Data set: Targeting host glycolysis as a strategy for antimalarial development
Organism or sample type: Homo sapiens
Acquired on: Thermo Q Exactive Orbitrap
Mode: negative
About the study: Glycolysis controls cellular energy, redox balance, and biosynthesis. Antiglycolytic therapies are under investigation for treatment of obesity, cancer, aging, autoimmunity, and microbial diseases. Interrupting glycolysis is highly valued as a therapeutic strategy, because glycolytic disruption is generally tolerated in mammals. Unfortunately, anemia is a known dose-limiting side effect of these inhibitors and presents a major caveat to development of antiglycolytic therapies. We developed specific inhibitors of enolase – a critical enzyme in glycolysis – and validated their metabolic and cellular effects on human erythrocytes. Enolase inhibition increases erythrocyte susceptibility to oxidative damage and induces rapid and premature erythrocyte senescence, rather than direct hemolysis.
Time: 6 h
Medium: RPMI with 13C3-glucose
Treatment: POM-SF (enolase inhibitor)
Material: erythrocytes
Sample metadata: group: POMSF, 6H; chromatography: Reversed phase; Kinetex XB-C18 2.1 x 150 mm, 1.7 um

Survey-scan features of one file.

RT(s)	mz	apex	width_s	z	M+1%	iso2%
87	114.979	1.0e5	10	-	-	-
87	155.064	5.1e4	5	-	-	-
87	164.956	4.5e4	7	-	-	-
87	170.079	4.3e4	4	-	-	-
87	158.969	4.2e4	6	-	-	-
87	250.046	4.1e4	4	-	-	-
87	178.050	4.1e4	6	-	-	-
87	266.020	3.9e4	4	-	-	-
87	373.209	3.4e4	4	-	-	-
87	240.076	2.8e4	4	-	-	-
87	84.989	2.8e4	8	-	-	-
87	113.925	2.8e4	6	-	-	-
87	354.102	2.2e4	3	-	-	-
87	370.076	2.1e4	3	-	-	-
87	241.074	2.0e4	4	-	-	-
87	201.024	3.6e6	9	1	10	14
87	194.946	1.4e5	8	-	-	-
87	189.006	9.8e4	7	-	-	-
87	188.009	6.1e4	6	-	-	-
87	343.037	4.3e4	6	-	-	-
87	258.083	3.4e4	4	-	-	-
87	134.924	3.0e4	6	-	-	-
87	157.034	2.8e4	5	-	-	-
87	274.096	2.7e4	4	-	-	-
87	241.017	2.7e4	5	-	-	-
87	174.001	1.9e4	8	-	-	-
87	345.034	1.5e4	7	-	-	-
87	329.021	1.4e4	4	-	-	-
88	96.968	2.7e6	11	-	-	-
88	78.957	6.6e5	18	-	-	-
88	187.009	5.9e5	19	-	-	-
88	159.014	3.2e5	7	1	12	-
88	158.938	1.4e5	16	-	-	-
88	178.959	1.3e5	7	1	10	-
88	138.055	1.1e5	6	-	-	-
88	238.981	8.2e4	8	-	-	-
88	276.936	4.7e4	6	-	-	-
88	216.928	4.6e4	8	-	-	-
88	160.934	4.4e4	11	-	-	-
88	232.902	3.8e4	6	-	-	-
88	260.963	3.8e4	4	-	-	-
88	134.969	3.3e4	9	-	-	-
88	159.938	3.1e4	11	-	-	-
88	154.914	2.9e4	7	-	-	-
88	180.930	2.7e4	8	-	-	-
88	210.930	2.5e4	14	-	-	-
88	262.032	2.3e4	4	-	-	-
88	301.026	2.2e4	4	-	-	-
88	611.144	2.2e4	5	-	-	-
88	147.029	2.0e4	30	-	-	-
88	98.972	1.9e4	13	-	-	-
88	220.970	1.5e4	7	-	-	-
88	116.958	1.5e4	20	-	-	-
89	85.039	9.2e4	18	-	-	-
89	347.039	9.0e4	28	1	20	-
89	236.992	5.9e4	10	-	-	-
89	144.998	5.2e4	5	-	-	-
89	117.003	4.0e4	10	-	-	-
89	349.046	3.8e4	12	-	-	-
89	176.935	3.5e4	8	-	-	-
89	359.014	2.8e4	8	-	-	-
89	133.013	2.7e4	31	-	-	-
89	150.888	2.5e4	10	-	-	-
89	118.950	2.1e4	18	-	-	-
89	214.918	1.9e4	7	-	-	-
89	206.981	1.8e4	7	-	-	-
89	174.946	1.8e4	24	-	-	-
89	222.976	1.6e4	9	-	-	-
90	94.979	1.4e6	4	1	1	-
90	105.018	3.0e4	16	-	-	-
90	104.034	2.9e4	5	-	-	-
90	152.001	1.3e4	19	-	-	-
90	150.947	1.3e4	22	-	-	-
91	78.984	2.1e6	8	1	1	5
91	63.961	7.5e5	16	-	-	-
91	220.997	7.0e4	8	-	-	-
91	65.957	3.9e4	14	-	-	-
91	198.944	2.7e4	8	-	-	-
91	194.937	1.7e4	20	-	-	-
91	61.988	1.1e4	5	-	-	-
91	240.968	1.0e4	8	-	-	-
91	194.097	9.1e3	5	-	-	-
92	178.910	1.5e5	7	-	-	-
92	96.975	7.6e4	6	-	-	-
92	117.995	5.4e4	5	-	-	-
92	80.963	3.5e4	6	-	-	-
92	93.971	2.7e4	5	-	-	-
92	109.990	2.0e4	5	-	-	-
92	125.961	1.8e4	5	-	-	-
92	210.900	1.8e4	7	-	-	-
92	179.910	1.7e4	8	-	-	-
92	163.886	1.7e4	5	-	-	-
92	95.951	1.6e4	5	-	-	-
92	95.979	1.5e4	7	-	-	-
92	136.006	1.3e4	4	-	-	-
92	94.976	1.2e4	5	-	-	-
92	112.953	1.0e4	3	-	-	-
93	96.958	1.2e5	9	-	-	-
93	134.895	2.7e4	13	-	-	-
93	119.974	1.5e4	5	-	-	-
93	118.977	1.4e4	10	-	-	-
93	121.990	1.0e4	5	-	-	-
93	218.852	8.8e3	5	-	-	-
93	216.853	1.3e5	11	-	-	-
93	254.958	2.6e4	20	-	-	-
94	217.853	2.9e4	9	-	-	-
94	196.894	2.5e4	22	-	-	-
94	214.858	1.5e4	9	-	-	-
94	116.930	9.2e3	11	-	-	-
95	60.015	1.8e6	9	-	-	-
95	180.065	3.5e5	7	1	11	-
95	213.907	4.1e4	34	-	-	-
95	307.047	2.6e4	5	-	-	-
95	288.076	2.2e4	9	-	-	-
95	278.044	1.2e4	6	-	-	-
95	146.081	1.2e4	5	-	-	-
95	246.065	1.2e4	5	-	-	-
95	262.069	1.0e4	4	-	-	-
95	163.039	8.4e3	5	-	-	-
95	187.071	8.2e3	8	-	-	-
96	212.910	3.3e4	35	-	-	-
96	196.060	1.7e4	7	-	-	-
96	269.248	9.2e3	9	-	-	-
97	214.905	1.4e4	30	-	-	-
97	306.049	1.2e4	12	-	-	-
97	115.029	8.4e3	16	-	-	-
97	83.023	1.0e6	24	-	-	-
97	116.931	1.2e4	15	-	-	-
97	354.061	1.2e4	18	-	-	-
97	186.087	8.3e3	9	-	-	-
98	183.101	9.0e3	6	-	-	-
98	85.011	8.9e3	66	-	-	-
99	373.209	1.8e4	12	-	-	-
100	68.012	1.3e6	28	-	-	-
100	83.023	1.1e6	4	-	-	-
100	85.003	6.7e5	12	-	-	-
100	111.044	9.1e3	13	-	-	-
100	125.927	8.7e3	33	-	-	-
102	189.978	9.7e3	32	-	-	-
103	178.050	2.7e4	13	-	-	-
103	68.014	1.5e4	7	-	-	-
103	100.984	8.4e3	6	-	-	-
104	434.265	9.8e3	72	-	-	-
105	228.204	9.3e3	24	-	-	-
105	74.023	2.3e5	6	1	3	-
105	269.248	8.7e3	22	-	-	-
106	68.012	1.3e6	10	-	-	-
106	83.023	1.2e6	6	-	-	-
106	85.003	7.5e5	10	-	-	-
106	75.007	6.7e5	19	-	-	-
106	98.023	6.3e5	21	-	-	-
106	91.028	8.9e4	14	-	-	-
106	136.050	8.3e4	6	1	10	-
106	137.045	1.3e4	34	-	-	-
106	237.973	9.2e3	23	-	-	-
107	111.007	8.4e3	37	-	-	-
110	96.968	8.0e5	3	-	-	-
110	75.007	6.9e5	6	-	-	-
110	74.023	2.3e5	6	-	-	-
110	138.055	1.5e5	13	-	-	-
110	182.045	1.3e4	12	-	-	-
110	180.058	8.9e3	67	-	-	-
111	60.015	1.5e6	11	-	-	-
111	148.050	4.0e4	43	-	-	-
111	98.042	9.2e3	43	-	-	-
111	151.951	8.4e3	10	-	-	-
111	248.960	8.3e3	4	-	-	-
112	139.058	1.4e4	15	-	-	-
113	83.023	1.2e6	3	-	-	-
113	112.984	4.5e5	20	-	-	-
113	74.023	2.2e5	13	-	-	-
113	136.050	8.5e4	14	-	-	-
113	68.013	1.8e4	6	-	-	-
113	118.049	9.3e3	11	-	-	-
113	135.055	8.5e3	56	-	-	-
115	60.015	1.4e6	8	-	-	-
115	210.060	9.4e3	37	-	-	-
115	111.044	8.8e3	23	-	-	-
115	169.122	8.5e3	54	-	-	-
117	127.997	8.6e3	18	-	-	-
118	239.103	8.3e3	24	-	-	-
120	155.008	9.1e3	19	-	-	-
121	60.016	9.8e5	3	1	2	-
124	190.053	1.7e4	15	-	-	-
124	136.050	8.8e4	14	-	-	-
124	157.024	9.5e3	32	-	-	-
125	173.081	1.0e4	30	-	-	-
125	102.062	9.2e3	35	-	-	-
127	112.984	5.5e5	15	-	-	-
127	115.997	9.7e3	26	-	-	-
127	147.040	8.8e3	46	-	-	-
127	211.133	8.3e3	23	-	-	-
128	68.012	1.4e6	5	-	-	-
128	83.023	1.1e6	4	-	-	-
128	85.003	7.4e5	5	-	-	-
128	75.007	7.3e5	11	-	-	-
128	65.997	2.8e5	67	-	-	-
128	74.023	2.3e5	5	1	3	-
128	91.028	1.0e5	25	-	-	-
129	60.018	3.7e4	15	-	-	-
